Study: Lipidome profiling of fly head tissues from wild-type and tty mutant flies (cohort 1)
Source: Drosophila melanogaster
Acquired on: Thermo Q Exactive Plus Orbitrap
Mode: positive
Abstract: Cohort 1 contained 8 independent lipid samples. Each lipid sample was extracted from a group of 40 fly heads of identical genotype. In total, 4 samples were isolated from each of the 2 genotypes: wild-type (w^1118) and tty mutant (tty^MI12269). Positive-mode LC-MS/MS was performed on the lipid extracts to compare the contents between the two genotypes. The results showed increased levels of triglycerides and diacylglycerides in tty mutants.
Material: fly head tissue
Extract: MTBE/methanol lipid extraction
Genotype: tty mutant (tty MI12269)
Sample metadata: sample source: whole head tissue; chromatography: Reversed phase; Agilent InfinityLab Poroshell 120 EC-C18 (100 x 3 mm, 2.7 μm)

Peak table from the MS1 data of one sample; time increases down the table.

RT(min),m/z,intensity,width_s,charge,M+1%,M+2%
11.97,719.486,1.9e5,12,-,-,-
11.97,410.374,1.2e5,11,-,-,-
11.97,810.541,8.9e4,14,-,-,-
11.97,495.441,7.0e4,10,-,-,-
11.97,869.601,6.3e4,11,-,-,-
11.98,333.240,3.8e5,9,-,-,-
11.98,730.547,3.2e5,12,1,46,21
11.98,741.467,1.9e5,13,-,-,-
11.98,734.487,1.6e5,10,-,-,-
11.98,752.507,1.5e5,10,-,-,-
11.98,821.456,1.1e5,11,-,-,-
11.98,883.617,7.8e4,13,-,-,-
11.98,318.191,7.0e4,58,-,-,-
11.98,470.384,6.6e4,17,-,-,-
11.98,449.912,6.5e4,103,-,-,-
11.98,758.533,5.7e4,8,-,-,-
11.98,399.347,9.6e4,9,-,-,-
11.98,878.538,7.7e4,25,-,-,-
11.98,845.517,6.8e4,8,-,-,-
11.98,663.479,6.1e4,18,-,-,-
11.99,769.501,1.0e5,7,-,-,-
11.99,383.292,8.0e4,5,-,-,-
12.00,806.483,2.8e5,13,-,-,-
12.00,327.326,1.3e5,8,-,-,-
12.00,863.547,7.9e4,12,-,-,-
12.00,376.378,7.1e4,5,-,-,-
12.00,339.289,6.3e4,10,-,-,-
12.01,786.527,4.8e5,10,1,60,10
12.01,390.394,2.8e5,7,1,27,-
12.01,820.453,1.9e5,13,-,-,-
12.01,730.502,1.2e5,18,-,-,-
12.01,388.359,1.1e5,7,1,35,-
12.01,802.522,9.6e4,12,-,-,-
12.01,774.528,6.3e4,16,-,-,-
12.01,334.244,6.0e4,9,-,-,-
12.02,552.197,3.5e5,11,1,35,-
12.02,430.259,2.1e5,39,-,-,-
12.02,411.383,2.1e5,12,1,35,-
12.02,535.472,1.9e5,18,-,-,-
12.02,720.480,1.4e5,9,1,49,-
12.02,473.318,8.7e4,7,-,-,-
12.02,742.471,8.2e4,10,-,-,-
12.02,827.464,7.5e4,13,-,-,-
12.02,384.326,7.4e4,12,-,-,-
12.02,791.482,7.1e4,9,1,61,-
12.02,801.583,6.0e4,9,-,-,-
12.02,616.177,5.8e4,6,-,-,-
12.03,367.318,6.8e5,9,1,27,-
12.03,370.368,1.5e5,17,-,-,-
12.03,836.505,1.2e5,8,1,68,-
12.03,614.463,1.0e5,10,-,-,-
12.03,682.384,6.4e4,13,-,-,-
12.03,446.384,6.2e4,9,-,-,-
12.04,700.491,2.5e5,9,1,44,-
12.04,425.341,1.7e5,9,1,34,-
12.04,373.274,1.2e5,15,-,-,-
12.04,374.399,1.0e5,12,-,-,-
12.04,585.488,8.3e4,12,-,-,-
12.04,458.384,1.8e5,9,-,-,-
12.04,880.554,1.4e5,11,-,-,-
12.04,771.500,1.2e5,8,-,-,-
12.04,364.369,9.1e4,7,-,-,-
12.04,454.425,8.7e4,10,-,-,-
12.04,840.551,7.5e4,7,-,-,-
12.04,351.151,7.0e4,5,-,-,-
12.04,351.362,6.4e4,15,-,-,-
12.05,835.524,4.9e5,16,-,-,-
12.05,814.522,2.9e5,15,-,-,-
12.05,740.522,1.2e5,18,-,-,-
12.05,447.915,8.6e4,11,-,-,-
12.06,377.320,2.0e5,28,-,-,-
12.06,647.491,1.4e5,10,-,-,-
12.06,644.509,1.3e5,6,-,-,-
12.06,871.474,1.1e5,13,1,54,-
12.06,554.193,8.9e4,11,-,-,-
12.06,393.372,7.2e4,24,-,-,-
12.07,402.394,1.3e5,8,-,-,-
12.07,543.435,9.1e4,8,-,-,-
12.07,436.415,8.7e4,7,-,-,-
12.07,798.564,8.4e4,15,-,-,-
12.07,437.353,8.0e4,5,-,-,-
12.07,724.512,7.8e4,8,-,-,-
12.07,446.250,6.2e4,12,-,-,-
12.08,664.518,2.3e5,12,-,-,-
12.08,770.496,2.3e5,11,-,-,-
12.08,828.538,1.2e5,10,-,-,-
12.08,800.528,1.2e5,7,-,-,-
12.08,689.494,6.6e4,4,-,-,-
12.08,702.506,5.8e4,6,-,-,-
12.09,682.670,2.0e5,6,1,64,-
12.09,761.544,7.6e4,8,-,-,-
12.10,608.429,6.8e5,11,1,35,-
12.10,388.378,4.2e5,14,-,-,-
12.10,405.300,3.7e5,17,-,-,-
12.10,815.526,1.7e5,12,1,25,-
12.10,567.535,1.6e5,7,-,-,-
12.10,704.653,1.3e5,6,-,-,-
12.10,386.272,1.1e5,11,-,-,-
12.10,563.916,6.7e4,7,-,-,-
12.10,303.304,1.9e5,3,-,-,-
12.10,767.483,1.8e5,11,1,40,-
12.10,439.462,1.2e5,11,-,-,-
12.10,665.522,8.7e4,7,-,-,-
12.11,363.229,7.4e4,4,-,-,-
12.11,881.557,7.0e4,10,-,-,-
12.12,843.499,1.2e5,9,1,47,-
12.12,662.644,7.5e4,3,-,-,-
12.13,371.351,4.0e5,12,1,28,-
12.13,561.488,4.0e5,17,1,58,-
12.13,821.517,3.2e5,13,1,48,-
12.13,649.660,2.4e5,9,1,56,-
12.13,364.233,1.2e5,15,-,-,-
12.13,442.327,9.2e4,11,-,-,-
12.13,1170.852,8.2e4,3,-,-,-
12.13,307.248,7.9e4,8,-,-,-
12.13,780.529,7.3e4,11,-,-,-
12.13,398.399,6.8e4,4,-,-,-
12.14,542.432,5.4e5,11,-,-,-
12.14,883.521,3.2e5,10,-,-,-
12.14,573.535,2.0e5,11,-,-,-
12.14,591.947,6.1e4,51,-,-,-
12.15,838.544,6.0e5,13,1,52,84
12.15,494.566,1.9e5,12,-,-,-
12.15,393.334,1.4e5,9,-,-,-
12.15,406.303,1.3e5,8,-,-,-
12.15,897.488,1.3e5,12,-,-,-
12.15,308.279,1.1e5,8,-,-,-
12.15,612.163,1.0e5,7,-,-,-
12.15,452.429,9.4e4,10,-,-,-
12.15,621.974,8.1e4,22,-,-,-
12.15,663.648,6.9e4,4,-,-,-
12.16,862.542,3.9e5,8,1,27,-
12.16,397.415,3.7e5,12,1,34,-
12.16,720.481,7.2e4,6,-,-,-
12.17,426.450,3.0e5,9,-,-,-
12.17,388.414,2.8e5,13,-,-,-
12.17,756.517,1.2e5,25,-,-,-
12.17,356.352,9.7e4,5,-,-,-
12.17,673.660,9.5e4,11,-,-,-
12.17,862.521,8.4e4,13,-,-,-
12.17,597.454,8.3e4,4,-,-,-
12.17,680.489,7.8e4,7,-,-,-
12.17,903.497,7.8e4,7,-,-,-
12.17,337.947,6.7e4,2,-,-,-
12.17,709.485,6.7e4,4,-,-,-
12.17,801.529,6.2e4,9,-,-,-
12.17,303.304,4.3e5,10,1,28,-
12.17,745.502,4.1e5,14,-,-,-
12.17,411.431,3.9e5,10,-,-,-
12.17,698.556,2.8e5,11,1,56,-
12.17,523.472,2.5e5,10,1,37,-
12.17,318.248,2.3e5,7,-,-,-
12.17,602.513,1.9e5,10,-,-,-
12.17,365.135,1.9e5,16,-,-,-
12.17,337.105,1.7e5,10,-,-,-
12.17,652.457,1.4e5,7,-,-,-
12.17,389.382,1.2e5,9,-,-,-
12.17,662.644,9.6e4,5,-,-,-
12.17,746.533,9.4e4,5,-,-,-
12.17,597.466,9.2e4,8,-,-,-
12.17,378.295,8.9e4,8,-,-,-
12.18,861.637,3.1e5,10,-,-,-
12.18,537.488,2.1e5,16,-,-,-
12.18,568.357,1.6e5,16,-,-,-
12.18,898.491,1.0e5,8,-,-,-
12.18,686.475,9.4e4,15,-,-,-
12.18,437.446,9.1e4,14,-,-,-
12.18,829.541,8.7e4,9,-,-,-
12.18,339.543,7.6e4,10,-,-,-
12.19,778.523,5.1e5,23,-,-,-
12.19,790.523,4.9e5,12,1,58,-
12.19,746.495,3.8e5,13,-,-,-
12.19,396.395,1.7e5,12,-,-,-
12.19,750.528,1.6e5,12,-,-,-
12.19,805.937,1.5e5,10,-,-,-
12.19,648.495,1.1e5,11,-,-,-
12.19,704.691,1.1e5,10,-,-,-
12.19,708.687,1.0e5,7,-,-,-
12.19,689.494,9.8e4,5,-,-,-
12.19,306.264,9.0e4,12,-,-,-
12.19,552.498,7.6e4,4,-,-,-
12.19,589.948,7.4e4,15,-,-,-
12.20,841.541,2.4e5,11,1,34,-
12.20,412.434,1.6e5,11,-,-,-
12.20,662.475,1.6e5,16,-,-,-
12.20,814.543,1.5e5,13,-,-,-
12.20,1196.867,1.3e5,7,-,-,-
12.20,787.926,1.2e5,9,-,-,-
12.20,750.600,1.1e5,6,-,-,-
12.20,329.243,1.0e5,10,-,-,-
12.20,303.297,8.0e4,5,-,-,-
12.21,860.634,4.3e5,9,-,-,-
12.21,451.426,2.1e5,13,-,-,-
12.21,862.640,1.4e5,4,-,-,-
12.21,316.321,8.7e4,20,-,-,-
12.22,341.351,4.6e5,12,-,-,-
12.22,831.499,4.2e5,11,1,54,-
12.22,865.563,3.8e5,10,-,-,-
12.22,370.387,3.5e5,12,-,-,-
12.22,332.149,2.0e5,43,-,-,-
12.22,904.590,1.7e5,13,1,45,-
12.22,712.512,1.4e5,8,-,-,-
12.22,806.940,1.0e5,4,-,-,-
12.22,385.331,8.9e4,11,-,-,-
12.22,582.436,8.6e4,9,-,-,-
12.22,730.632,6.6e4,6,-,-,-
12.23,607.481,2.1e5,12,1,44,-
12.23,708.481,1.5e5,12,-,-,-
12.23,338.141,1.3e5,11,-,-,-
12.23,1160.641,1.3e5,15,1,64,-
12.23,591.947,1.1e5,13,-,-,-
12.23,812.505,7.0e4,5,-,-,-
12.23,847.533,2.7e5,15,-,-,-
12.23,540.326,2.5e5,12,-,-,-
12.23,363.227,1.2e5,11,-,-,-
12.23,647.476,9.0e4,10,-,-,-
12.23,516.426,8.0e4,13,-,-,-
12.24,806.439,1.9e5,8,-,-,-
12.24,780.671,1.6e5,9,1,59,-
12.24,797.517,1.6e5,13,-,-,-
12.24,462.370,1.5e5,13,-,-,-
12.24,796.511,6.8e4,5,-,-,-
12.24,402.358,6.5e4,9,-,-,-
12.25,389.418,9.7e4,4,-,-,-
12.25,535.472,8.4e4,6,-,-,-
12.25,531.445,7.2e4,8,-,-,-
12.25,301.141,7.0e4,12,-,-,-
12.26,779.526,2.7e5,22,-,-,-
12.26,808.513,1.9e5,12,-,-,-
12.26,309.227,1.9e5,52,-,-,-
12.26,854.538,1.4e5,8,-,-,-
12.26,456.405,1.3e5,13,-,-,-
12.26,575.551,1.0e5,7,-,-,-
12.26,361.183,9.9e4,3,-,-,-
12.26,473.439,8.1e4,3,-,-,-
12.27,864.559,6.1e5,25,-,-,-
12.27,744.562,3.2e5,9,-,-,-
12.27,465.319,3.0e5,8,-,-,-
12.27,488.394,2.3e5,14,1,41,-
12.27,1158.644,8.9e4,9,-,-,-
12.27,791.552,7.2e4,9,-,-,-
12.27,524.475,6.7e4,4,-,-,-
12.27,318.191,6.3e4,8,-,-,-
12.27,746.532,5.9e4,2,-,-,-
12.28,736.502,2.9e5,12,-,-,-
12.28,788.525,2.6e5,12,-,-,-
12.28,447.347,1.8e5,11,1,42,-
12.28,747.500,1.7e5,11,-,-,-
12.28,698.473,1.2e5,13,-,-,-
12.28,541.330,1.2e5,12,-,-,-
12.28,700.536,1.1e5,5,-,-,-
12.28,399.178,1.0e5,7,-,-,-
12.28,705.694,9.8e4,10,-,-,-
12.28,569.361,9.6e4,14,-,-,-
12.28,787.494,9.2e4,20,-,-,-
12.28,885.632,8.8e4,12,-,-,-
12.28,663.479,7.3e4,7,-,-,-
12.28,815.547,7.3e4,6,-,-,-
12.29,646.525,8.7e4,12,-,-,-
12.29,745.565,1.7e5,7,-,-,-
12.29,878.965,1.1e5,6,-,-,-
12.29,393.409,7.2e4,19,-,-,-
12.29,857.565,6.8e4,10,-,-,-
12.30,726.507,3.3e5,12,1,46,-
12.30,838.507,1.3e5,12,-,-,-
12.30,778.632,1.2e5,10,1,56,-
12.30,381.373,1.2e5,25,-,-,-
12.30,792.707,8.9e4,10,-,-,-
12.31,793.498,2.4e5,9,1,37,-
12.31,651.507,1.9e5,10,-,-,-
12.31,384.383,1.7e5,14,-,-,-
12.31,533.885,1.5e5,4,-,-,-
12.31,1162.640,1.4e5,7,-,-,-
12.31,848.537,1.4e5,5,-,-,-
12.31,371.205,1.1e5,8,-,-,-
12.31,304.300,9.5e4,4,-,-,-
12.31,905.594,8.4e4,5,-,-,-
12.31,807.547,6.7e4,7,-,-,-
12.31,589.450,6.5e4,6,-,-,-
12.31,616.479,6.4e4,5,-,-,-
12.32,805.541,5.6e5,15,-,-,-
12.32,472.400,5.4e5,11,-,-,-
12.32,744.934,3.4e5,8,-,-,-
12.32,587.503,3.1e5,18,-,-,-
12.32,722.506,2.9e5,11,-,-,-
12.32,712.491,2.4e5,13,-,-,-
12.32,743.483,2.3e5,10,1,58,-
12.32,588.507,2.2e5,7,-,-,-
12.32,736.476,2.1e5,15,1,52,-
12.32,383.315,1.6e5,17,-,-,-
12.32,373.273,9.8e4,13,-,-,-
12.32,413.341,7.9e4,4,-,-,-
12.32,793.541,6.0e4,5,-,-,-
12.33,411.326,6.5e5,19,1,33,-
12.33,771.517,4.7e5,11,-,-,-
12.33,367.357,2.5e5,13,-,-,-
12.33,724.489,2.4e5,7,-,-,-
12.33,370.201,2.2e5,32,-,-,-
12.33,484.400,1.2e5,18,-,-,-
12.33,746.568,1.1e5,7,-,-,-
12.33,800.580,9.9e4,12,-,-,-
12.33,544.457,9.0e4,17,-,-,-
12.33,813.495,8.7e4,9,-,-,-
12.33,829.541,8.1e4,9,-,-,-
12.33,1011.638,8.0e4,7,1,80,-
12.33,735.427,7.3e4,3,-,-,-
12.33,361.184,6.4e4,10,-,-,-
12.33,674.520,6.2e4,10,-,-,-
12.34,704.397,2.7e5,10,2,81,-
12.34,816.574,1.5e5,10,1,58,-
12.34,530.442,1.1e5,15,-,-,-
12.34,366.264,6.1e4,5,-,-,-
12.35,634.444,6.4e5,15,1,42,-
12.35,744.433,3.1e5,10,-,-,-
12.35,473.403,2.3e5,11,-,-,-
12.35,587.551,2.0e5,10,1,49,-
12.35,806.545,1.9e5,11,-,-,-
12.35,808.499,1.8e5,12,-,-,-
12.35,766.560,1.7e5,6,1,31,-
12.35,514.474,1.4e5,10,-,-,-
12.35,726.422,1.0e5,8,-,-,-
12.35,686.387,8.7e4,5,-,-,-
12.35,723.919,8.6e4,9,-,-,-
12.35,397.368,8.3e4,12,-,-,-
12.35,500.431,8.2e4,15,-,-,-
12.35,723.508,7.9e4,7,-,-,-
12.35,480.441,6.7e4,5,-,-,-
12.35,477.369,6.0e4,8,-,-,-
12.36,441.297,3.8e5,16,1,28,-
12.36,538.483,2.5e5,13,-,-,-
12.36,862.599,8.8e4,5,-,-,-
12.36,324.217,8.5e4,3,-,-,-
12.36,650.005,7.3e4,6,-,-,-
12.36,548.523,6.4e4,7,-,-,-
12.36,735.929,6.3e4,3,-,-,-
12.36,356.352,6.2e4,7,-,-,-
12.36,315.122,2.3e5,117,-,-,-
12.36,812.490,1.5e5,7,-,-,-
12.36,922.637,5.8e4,11,-,-,-
12.37,818.544,1.7e5,11,-,-,-
12.37,460.399,1.4e5,8,-,-,-
12.37,713.494,1.0e5,17,-,-,-
12.37,874.492,9.0e4,6,-,-,-
12.37,343.320,8.8e4,10,-,-,-
12.37,446.250,6.8e4,8,-,-,-
12.37,822.467,6.7e4,4,-,-,-
12.37,425.362,5.9e4,9,-,-,-
12.38,421.322,4.2e5,18,-,-,-
12.38,619.481,2.5e5,11,1,45,-
12.38,748.512,2.1e5,4,-,-,-
12.38,642.436,2.0e5,9,-,-,-
12.38,364.357,1.5e5,12,-,-,-
12.38,772.549,1.3e5,20,-,-,-
12.38,839.524,1.2e5,7,-,-,-
12.38,437.362,9.3e4,18,-,-,-
12.38,425.341,8.7e4,12,-,-,-
12.38,404.373,7.6e4,13,-,-,-
12.39,797.939,5.6e5,10,2,87,-
12.39,649.491,5.4e5,11,-,-,-
12.39,745.437,1.6e5,16,2,45,-
12.39,861.595,1.3e5,5,-,-,-
12.39,407.283,1.2e5,20,-,-,-
12.39,434.882,9.8e4,26,-,-,-
12.39,379.357,8.0e4,21,-,-,-
12.39,937.657,6.2e4,5,-,-,-
12.40,772.511,6.7e5,13,1,45,-
12.40,395.331,4.7e5,21,-,-,-
12.40,690.551,2.7e5,8,1,44,-
12.40,341.304,2.7e5,20,1,28,-
12.40,725.492,1.1e5,9,-,-,-
12.40,684.460,1.1e5,4,1,53,-
12.40,668.510,1.0e5,10,-,-,-
12.40,376.342,9.3e4,15,-,-,-
12.40,498.452,8.1e4,16,-,-,-
12.40,902.394,7.2e4,7,-,-,-
12.40,400.254,6.8e4,8,-,-,-
12.40,653.462,6.3e4,6,-,-,-
12.41,752.523,2.3e5,10,-,-,-
12.41,838.521,1.9e5,9,-,-,-
12.41,554.342,1.3e5,18,-,-,-
12.41,574.432,8.9e4,10,-,-,-
12.41,733.521,7.9e4,11,-,-,-
12.42,359.352,1.9e5,9,-,-,-
12.42,847.603,1.5e5,10,-,-,-
12.42,705.515,1.3e5,13,-,-,-
12.42,830.576,1.1e5,8,1,48,-
12.42,936.654,8.8e4,11,-,-,-
12.42,522.443,6.7e4,11,-,-,-
12.42,817.461,6.4e4,6,-,-,-
12.42,413.362,6.4e4,3,-,-,-
12.42,563.916,6.4e4,5,-,-,-
12.42,383.331,6.4e4,6,-,-,-
12.42,833.564,1.6e5,11,-,-,-
12.42,873.489,1.5e5,9,-,-,-
12.42,1125.668,1.0e5,11,-,-,-
12.42,749.516,9.9e4,4,-,-,-
12.42,600.485,8.1e4,4,-,-,-
12.42,442.425,7.9e4,16,-,-,-
12.42,468.441,6.7e4,2,-,-,-
12.43,563.503,4.6e5,13,1,42,-
